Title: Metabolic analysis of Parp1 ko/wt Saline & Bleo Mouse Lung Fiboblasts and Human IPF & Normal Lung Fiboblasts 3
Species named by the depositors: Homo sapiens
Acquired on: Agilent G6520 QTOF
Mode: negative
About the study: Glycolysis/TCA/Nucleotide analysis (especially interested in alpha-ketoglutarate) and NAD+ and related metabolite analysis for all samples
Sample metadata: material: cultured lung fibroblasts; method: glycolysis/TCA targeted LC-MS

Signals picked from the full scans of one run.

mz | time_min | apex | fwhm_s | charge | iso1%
299.004 | 33.11 | 8.6e2 | 19 | - | -
235.179 | 33.14 | 1.1e3 | 38 | - | -
253.215 | 33.16 | 1.4e3 | 108 | - | -
258.921 | 33.18 | 1.3e3 | 59 | - | -
325.010 | 33.18 | 7.3e2 | 10 | - | -
417.075 | 33.21 | 8.7e2 | 22 | - | -
177.038 | 33.21 | 7.3e2 | 24 | - | -
265.149 | 33.23 | 6.6e2 | 16 | - | -
1177.229 | 33.23 | 6.1e2 | 30 | - | -
325.016 | 33.24 | 7.3e2 | 16 | - | -
976.004 | 33.26 | 1.7e3 | 6 | - | -
693.970 | 33.26 | 1.4e3 | 88 | - | -
1008.011 | 33.26 | 1.3e3 | 13 | - | -
262.061 | 33.26 | 1.2e3 | 8 | - | -
999.014 | 33.26 | 1.1e3 | 50 | - | -
828.988 | 33.26 | 9.3e2 | 22 | - | -
937.962 | 33.26 | 9.1e2 | 7 | 1 | 35
1092.131 | 33.26 | 9.0e2 | 8 | - | -
960.997 | 33.26 | 8.6e2 | 5 | - | -
840.009 | 33.26 | 8.2e2 | 6 | - | -
113.020 | 33.26 | 8.2e2 | 27 | - | -
1177.243 | 33.26 | 7.9e2 | 7 | - | -
345.013 | 33.26 | 6.7e2 | 14 | - | -
181.004 | 33.26 | 6.7e2 | 7 | - | -
1010.023 | 33.26 | 6.6e2 | 51 | - | -
858.974 | 33.26 | 6.6e2 | 40 | - | -
380.984 | 33.26 | 6.3e2 | 11 | - | -
909.998 | 33.26 | 6.1e2 | 21 | - | -
692.972 | 33.26 | 5.8e2 | 20 | - | -
357.929 | 33.28 | 1.0e3 | 11 | - | -
345.088 | 33.28 | 8.1e2 | 35 | - | -
316.063 | 33.28 | 7.4e2 | 40 | - | -
150.935 | 33.28 | 7.4e2 | 37 | - | -
305.020 | 33.29 | 1.1e3 | 23 | - | -
176.989 | 33.29 | 9.8e2 | 26 | - | -
593.976 | 33.29 | 8.6e2 | 18 | - | -
347.009 | 33.29 | 8.6e2 | 15 | - | -
269.248 | 33.29 | 8.0e2 | 6 | - | -
305.246 | 33.29 | 6.9e2 | 27 | - | -
130.087 | 33.29 | 6.7e2 | 59 | - | -
